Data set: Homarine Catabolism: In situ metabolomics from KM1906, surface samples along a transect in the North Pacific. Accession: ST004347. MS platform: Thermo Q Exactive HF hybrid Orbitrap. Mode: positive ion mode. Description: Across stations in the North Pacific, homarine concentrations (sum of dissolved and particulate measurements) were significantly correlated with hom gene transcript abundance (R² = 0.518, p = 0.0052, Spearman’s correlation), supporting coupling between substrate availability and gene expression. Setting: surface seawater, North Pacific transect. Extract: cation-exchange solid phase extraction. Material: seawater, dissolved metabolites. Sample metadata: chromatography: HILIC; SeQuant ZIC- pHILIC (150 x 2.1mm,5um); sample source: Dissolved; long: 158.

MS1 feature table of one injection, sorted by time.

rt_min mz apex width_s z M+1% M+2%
11.57 207.018 1.5e4 22 - - -
11.59 120.056 3.4e4 10 - - -
11.59 85.052 3.4e4 12 - - -
11.59 108.045 1.7e4 10 - - -
11.59 412.994 1.6e4 12 - - -
11.59 159.022 1.6e4 12 - - -
11.59 191.111 1.5e4 10 - - -
11.60 96.056 3.5e4 19 - - -
11.60 107.061 2.2e4 22 - - -
11.60 84.081 1.5e4 19 - - -
11.62 103.062 5.0e4 31 - - -
11.62 340.349 1.7e4 119 - - -
11.62 137.057 1.5e4 13 - - -
11.62 70.041 1.5e4 11 - - -
11.62 106.053 1.5e4 7 - - -
11.62 144.081 1.4e4 14 - - -
11.62 228.105 1.4e4 22 - - -
11.63 150.092 1.4e4 7 - - -
11.65 117.066 7.0e4 18 - - -
11.65 101.080 1.5e4 38 - - -
11.68 77.039 3.5e4 30 - - -
11.68 73.040 1.7e4 22 - - -
11.68 125.082 1.4e4 38 - - -
11.70 358.202 1.6e4 7 - - -
11.70 416.374 1.6e4 40 - - -
11.70 353.936 1.5e4 22 - - -
11.70 175.054 1.5e4 8 - - -
11.70 101.116 1.4e4 14 - - -
11.71 181.012 4.4e4 20 - - -
11.71 279.903 3.7e4 86 - - -
11.71 252.046 1.8e4 56 - - -
11.71 185.154 1.4e4 8 - - -
11.73 366.109 2.3e4 55 - - -
11.74 358.877 2.5e4 11 - - -
11.74 110.060 2.1e4 31 - - -
11.74 166.065 1.9e4 101 - - -
11.74 80.949 1.8e4 46 - - -
11.74 374.853 1.5e4 7 - - -
11.74 102.034 1.5e4 8 - - -
11.74 136.076 1.5e4 10 - - -
11.74 314.147 1.5e4 80 - - -
11.76 150.014 5.1e4 16 - - -
11.76 447.347 1.4e4 25 - - -
11.77 154.017 1.7e4 10 - - -
11.79 478.866 6.0e4 52 - - -
11.79 238.986 2.4e4 17 - - -
11.79 315.951 2.2e4 17 - - -
11.79 149.117 1.5e4 32 - - -
11.79 259.943 1.5e4 14 - - -
11.79 195.006 1.5e4 16 - - -
11.81 357.880 3.0e4 39 - - -
11.81 122.060 1.8e4 23 - - -
11.81 140.037 1.8e4 74 - - -
11.81 115.051 1.6e4 34 - - -
11.82 120.004 6.6e4 17 - - -
11.82 191.111 1.4e4 11 - - -
11.84 352.909 3.3e4 42 - - -
11.84 196.040 2.6e4 17 - - -
11.84 159.996 2.2e4 15 - - -
11.84 201.033 2.0e4 16 - - -
11.84 227.279 1.5e4 4 - - -
11.84 120.066 1.4e4 15 - - -
11.85 89.060 1.6e4 17 - - -
11.87 398.913 2.0e4 25 - - -
11.87 109.065 1.7e4 8 - - -
11.88 452.882 1.9e4 51 - - -
11.91 124.041 2.0e4 10 - - -
11.91 301.885 1.8e4 33 - - -
11.91 202.934 1.4e4 31 - - -
11.95 353.906 3.9e4 78 - - -
11.95 192.024 3.0e4 14 - - -
11.95 277.098 2.8e4 90 - - -
11.95 111.040 1.7e4 7 - - -
11.96 476.892 1.6e4 26 - - -
11.96 313.984 1.5e4 19 - - -
11.98 374.854 1.7e4 31 - - -
11.98 111.081 1.6e4 99 - - -
11.98 480.862 1.6e4 36 - - -
11.99 130.050 3.8e4 17 - - -
11.99 84.045 2.9e4 17 - - -
11.99 141.074 1.9e4 6 - - -
11.99 109.077 1.9e4 172 - - -
11.99 321.914 1.5e4 35 - - -
11.99 144.081 1.5e4 38 - - -
11.99 227.201 1.4e4 11 - - -
12.01 314.887 2.0e4 52 - - -
12.01 140.107 1.8e4 20 - - -
12.01 417.847 1.5e4 21 - - -
12.01 105.070 1.5e4 12 - - -
12.01 202.180 1.4e4 11 - - -
12.03 102.055 1.5e4 19 - - -
12.03 358.202 1.5e4 40 - - -
12.04 240.919 6.4e4 139 - - -
12.04 159.065 1.8e4 112 - - -
12.04 574.853 1.7e4 42 - - -
12.04 329.280 1.7e4 58 - - -
12.04 413.872 1.7e4 30 - - -
12.04 316.023 1.5e4 17 - - -
12.04 88.022 1.5e4 14 - - -
12.06 315.921 4.8e4 42 - - -
12.06 399.891 4.6e4 48 - - -
12.06 392.961 1.8e4 43 - - -
12.06 274.996 1.7e4 11 - - -
12.06 396.395 1.6e4 20 - - -
12.07 278.995 2.5e4 81 - - -
12.07 101.116 1.6e4 20 - - -
12.07 447.348 1.6e4 11 - - -
12.09 159.077 3.3e4 14 - - -
12.09 357.099 1.5e4 19 - - -
12.10 198.085 3.6e4 14 - - -
12.10 302.882 1.6e4 34 - - -
12.10 139.050 1.5e4 33 - - -
12.12 95.019 1.8e4 192 - - -
12.12 86.097 1.8e4 60 - - -
12.12 256.166 1.5e4 35 - - -
12.14 220.926 2.1e4 59 - - -
12.14 124.041 1.7e4 19 - - -
12.14 354.940 1.7e4 36 - - -
12.15 176.103 5.2e4 19 - - -
12.15 294.973 5.2e4 83 - - -
12.15 294.877 2.0e4 83 - - -
12.15 183.975 1.9e4 28 - - -
12.15 274.910 1.9e4 35 - - -
12.15 125.082 1.8e4 18 - - -
12.15 360.324 1.7e4 55 - - -
12.15 199.991 1.6e4 9 - - -
12.17 96.958 6.1e4 87 - - -
12.17 378.863 5.6e4 95 1 22 -
12.17 275.928 4.9e4 52 - - -
12.17 299.943 2.6e4 15 - - -
12.17 316.955 2.4e4 29 - - -
12.17 126.053 1.7e4 41 - - -
12.18 268.894 2.8e4 45 - - -
12.20 460.855 1.7e4 46 - - -
12.20 477.869 1.6e4 38 - - -
12.22 134.045 4.5e4 17 - - -
12.22 322.867 2.4e4 33 - - -
12.22 288.290 2.2e4 54 - - -
12.22 179.064 1.9e4 127 - - -
12.22 219.936 1.6e4 49 - - -
12.22 457.880 1.5e4 36 - - -
12.22 229.199 1.4e4 21 - - -
12.23 78.956 3.3e4 46 - - -
12.23 274.894 3.0e4 42 - - -
12.23 422.870 2.5e4 41 - - -
12.23 304.900 2.2e4 32 - - -
12.23 380.859 2.1e4 48 - - -
12.23 360.852 2.1e4 42 - - -
12.23 357.099 1.7e4 21 - - -
12.23 143.011 1.7e4 81 - - -
12.23 115.076 1.7e4 41 - - -
12.25 178.009 2.9e4 14 - - -
12.25 253.946 2.0e4 76 - - -
12.25 198.950 1.6e4 28 - - -
12.25 383.877 1.4e4 10 - - -
12.26 234.918 7.3e4 31 - - -
12.26 211.097 1.7e4 85 - - -
12.26 272.143 1.5e4 14 - - -
12.28 333.056 1.9e4 21 - - -
12.28 124.041 1.9e4 7 - - -
12.28 98.061 1.4e4 70 - - -
12.29 186.944 1.8e4 42 - - -
12.29 318.896 1.7e4 47 - - -
12.29 227.283 1.7e4 30 - - -
12.29 102.067 1.5e4 59 - - -
12.32 268.250 3.1e4 124 - - -
12.32 204.931 1.8e4 24 - - -
12.32 106.052 1.4e4 20 - - -
12.37 60.058 4.8e4 24 - - -
12.37 211.042 2.9e4 12 - - -
12.37 89.060 1.7e4 79 - - -
12.39 629.093 2.2e4 12 - - -
12.39 505.093 1.8e4 4 - - -
12.39 116.053 1.5e4 24 - - -
12.40 545.111 3.2e4 21 - - -
12.40 462.124 3.0e4 17 - - -
12.40 460.125 2.9e4 18 - - -
12.40 418.160 2.4e4 17 - - -
12.42 398.125 3.3e4 19 - - -
12.42 455.124 2.2e4 16 - - -
12.42 227.280 1.8e4 12 - - -
12.42 396.395 1.6e4 15 - - -
12.42 459.095 1.6e4 15 - - -
12.42 124.041 1.4e4 6 - - -
12.43 477.105 2.7e4 16 - - -
12.43 186.149 1.6e4 49 - - -
12.43 381.298 1.4e4 12 - - -
12.45 495.116 2.4e4 14 - - -
12.45 102.046 1.8e4 8 - - -
12.45 109.065 1.8e4 31 - - -
12.45 374.137 1.5e4 7 - - -
12.45 673.096 1.5e4 15 - - -
12.45 476.165 1.4e4 10 - - -
12.45 353.936 1.4e4 29 - - -
12.45 99.067 1.4e4 28 - - -
12.45 482.108 1.4e4 7 - - -
12.47 588.234 6.0e4 13 - - -
12.47 433.104 5.5e4 14 - - -
12.47 400.222 4.7e4 14 - - -
12.47 375.140 4.6e4 12 - - -
12.47 726.348 4.3e4 10 - - -
12.47 730.300 4.3e4 11 - - -
12.47 337.154 3.8e4 15 - - -
12.47 537.146 2.6e4 11 - - -
12.47 755.045 2.1e4 19 - - -
12.47 92.071 2.1e4 85 - - -
12.47 231.160 1.5e4 38 - - -
12.47 128.082 1.5e4 58 - - -
12.47 168.123 1.4e4 15 - - -
12.48 520.176 3.3e4 10 - - -
12.48 649.109 3.1e4 13 - - -
12.48 89.042 2.7e4 16 - - -
12.48 392.117 2.4e4 14 - - -
12.48 161.129 2.1e4 32 - - -
12.48 815.285 2.1e4 8 - - -
12.48 260.056 2.0e4 12 - - -
12.48 185.154 1.6e4 22 - - -
12.48 143.040 1.5e4 20 - - -
12.48 140.037 1.5e4 45 - - -
12.50 543.163 7.2e4 11 - - -
12.50 665.214 1.8e4 6 - - -
12.50 230.175 1.7e4 37 - - -
12.50 329.979 1.6e4 15 - - -
12.50 499.186 1.5e4 9 - - -
12.50 415.102 1.4e4 17 - - -
12.51 374.195 4.5e4 16 - - -
12.53 515.163 4.9e4 10 - - -
12.53 202.033 4.0e4 12 - - -
12.53 114.067 1.9e4 183 - - -
12.53 355.021 1.9e4 6 - - -
12.53 176.067 1.8e4 8 - - -
12.53 153.077 1.7e4 22 - - -
12.53 202.144 1.6e4 25 - - -
12.53 435.105 1.5e4 12 - - -
12.53 129.091 1.4e4 8 - - -
12.54 243.060 5.7e4 13 - - -
12.54 311.057 5.5e4 11 - - -
12.54 333.039 4.0e4 8 - - -
12.54 226.048 2.2e4 15 - - -
12.54 481.120 2.2e4 15 - - -
12.54 204.979 2.0e4 8 - - -
12.54 346.067 1.7e4 7 - - -
12.54 370.184 1.6e4 14 - - -
12.54 527.188 1.5e4 10 - - -
12.56 228.998 6.6e4 17 - - -
12.56 265.041 4.1e4 15 - - -
12.56 264.007 2.8e4 17 - - -
12.56 361.029 2.2e4 8 - - -
12.56 360.181 1.7e4 50 - - -
12.56 242.025 1.7e4 15 - - -
12.56 383.011 1.5e4 10 - - -
12.57 570.148 1.9e4 8 - - -
12.57 227.082 1.6e4 10 - - -
12.57 211.170 1.4e4 10 - - -
12.57 121.076 1.4e4 45 - - -
12.57 162.998 1.4e4 13 - - -
12.59 544.214 3.8e4 12 - - -
12.59 593.134 2.7e4 11 - - -
12.59 183.102 1.8e4 76 - - -
12.59 315.301 1.6e4 69 - - -
12.59 356.280 1.5e4 8 - - -
12.60 224.015 3.2e4 15 - - -
12.60 382.130 2.0e4 60 - - -
12.60 107.061 1.8e4 24 - - -
12.62 190.057 4.8e4 15 - - -
12.62 172.024 4.2e4 14 - - -
12.62 73.040 1.6e4 58 - - -
12.62 186.149 1.4e4 11 - - -
12.64 293.031 2.6e4 8 - - -
12.64 106.066 1.6e4 14 - - -
12.64 212.165 1.5e4 63 - - -
12.65 258.021 2.3e4 15 - - -
12.65 232.969 2.0e4 9 - - -
12.65 136.062 1.9e4 92 - - -
12.65 194.007 1.5e4 7 - - -
12.67 273.986 2.7e4 7 - - -
12.67 236.039 2.4e4 12 - - -
12.67 278.969 2.3e4 10 - - -
12.67 252.004 1.8e4 7 - - -
12.67 572.912 1.5e4 8 - - -
12.67 71.050 1.4e4 34 - - -
12.67 132.077 1.4e4 23 - - -
12.68 77.039 3.0e4 79 - - -
12.68 215.989 2.6e4 13 - - -
12.68 280.003 1.8e4 10 - - -
12.68 124.041 1.6e4 7 - - -
12.68 218.991 1.5e4 9 - - -
12.70 102.034 1.6e4 8 - - -
12.71 175.054 1.4e4 22 - - -
12.73 105.070 1.4e4 11 - - -
12.74 204.033 3.0e4 15 - - -
12.74 247.997 1.9e4 15 - - -
12.74 172.097 1.5e4 27 - - -
12.76 106.053 1.4e4 10 - - -
12.76 288.290 1.4e4 14 - - -
12.78 275.928 4.0e4 58 - - -
12.78 318.896 1.8e4 46 - - -
12.78 116.082 1.5e4 33 - - -
12.79 338.870 3.6e4 53 - - -
12.79 452.882 2.1e4 79 - - -
12.79 333.056 1.9e4 23 - - -
12.79 171.960 1.6e4 30 - - -
12.79 212.936 1.5e4 44 - - -
12.79 187.006 1.5e4 9 - - -
12.81 125.082 1.8e4 106 - - -
12.82 358.877 1.8e4 41 - - -
12.82 256.166 1.4e4 34 - - -
12.82 369.135 1.4e4 22 - - -
12.84 136.950 3.7e4 67 - - -
12.84 280.900 3.2e4 38 - - -
12.84 314.887 2.2e4 20 - - -
12.84 334.090 1.9e4 99 - - -
12.84 66.035 1.6e4 53 - - -
12.84 124.041 1.6e4 13 - - -
12.85 300.977 2.1e4 51 - - -
12.85 151.097 2.0e4 146 - - -
12.85 404.859 1.7e4 63 - - -
12.85 186.953 1.4e4 54 - - -
12.87 316.955 2.1e4 41 - - -
12.89 375.888 2.0e4 49 - - -
12.89 380.859 1.9e4 40 - - -
12.90 186.944 2.4e4 18 - - -
12.90 216.160 1.5e4 22 - - -
12.90 360.852 1.4e4 33 - - -
12.90 299.943 1.4e4 25 - - -
12.92 203.956 6.5e4 72 - - -
12.92 315.921 3.7e4 54 - - -
12.92 296.918 2.7e4 24 - - -
12.92 322.867 1.8e4 45 - - -
12.92 582.839 1.7e4 9 - - -
12.92 302.882 1.5e4 38 - - -
12.92 360.324 1.4e4 21 - - -
12.93 274.910 2.9e4 57 - - -
12.93 211.170 1.5e4 14 - - -
12.95 227.282 1.7e4 31 - - -
12.95 195.088 1.6e4 32 - - -
12.98 96.958 6.8e4 84 - - -
12.98 284.295 1.8e4 29 - - -
12.98 344.892 1.6e4 19 - - -
12.98 553.871 1.4e4 9 - - -
13.00 620.781 2.0e4 24 - - -
13.00 129.957 1.9e4 52 - - -
13.01 240.919 6.1e4 68 - - -
13.01 438.830 1.9e4 52 - - -
13.03 115.051 1.6e4 108 - - -
13.03 198.950 1.5e4 43 - - -
13.03 294.877 1.4e4 44 - - -
13.04 422.870 4.9e4 65 - - -
13.04 279.903 3.4e4 60 - - -
13.04 479.864 3.1e4 51 - - -
13.04 172.097 2.2e4 4 - - -
13.04 219.936 1.4e4 31 - - -
13.06 378.863 4.2e4 65 - - -
13.06 357.880 2.0e4 46 - - -
13.06 470.938 1.9e4 37 - - -
13.06 143.011 1.6e4 76 - - -
13.07 582.839 1.4e4 6 - - -
13.09 477.869 1.7e4 68 - - -
13.09 143.107 1.7e4 90 - - -
13.09 179.011 1.6e4 23 - - -
13.09 278.995 1.4e4 47 - - -
13.11 106.972 2.8e4 53 - - -
13.12 314.147 1.8e4 49 - - -
13.14 98.061 1.7e4 57 - - -
13.15 144.081 1.8e4 48 - - -
13.18 109.077 1.7e4 73 - - -
13.18 209.154 1.7e4 22 - - -
13.18 323.910 1.6e4 67 - - -
13.18 86.097 1.6e4 38 - - -
13.18 150.092 1.5e4 22 - - -
13.20 478.866 7.1e4 68 - - -
13.20 77.039 3.2e4 14 - - -
13.20 274.894 3.0e4 35 - - -
13.20 457.880 2.6e4 55 - - -
13.20 556.843 2.5e4 38 - - -
13.20 202.934 2.1e4 63 - - -
13.20 109.065 1.6e4 13 - - -
13.20 353.936 1.5e4 31 - - -
13.20 343.154 1.5e4 17 - - -
13.20 158.097 1.5e4 19 - - -
13.20 128.082 1.5e4 8 - - -
13.20 356.280 1.4e4 32 - - -
13.21 398.913 2.9e4 85 - - -
13.21 191.988 2.3e4 14 - - -
13.21 137.057 1.8e4 10 - - -
13.21 227.282 1.6e4 26 - - -
13.21 97.051 1.5e4 20 - - -
13.21 106.066 1.5e4 14 - - -
13.23 85.077 3.9e4 7 - - -
13.23 473.898 2.8e4 46 - - -
13.23 460.855 2.0e4 59 - - -
13.23 574.853 1.9e4 41 - - -
13.23 393.958 1.5e4 8 - - -
13.25 381.881 1.6e4 24 - - -
13.26 124.042 1.5e4 8 - - -
13.28 228.105 1.4e4 5 - - -
13.29 76.076 2.0e4 33 - - -
13.29 102.067 1.6e4 82 - - -
13.31 115.076 1.6e4 68 - - -
13.32 304.900 3.2e4 53 - - -
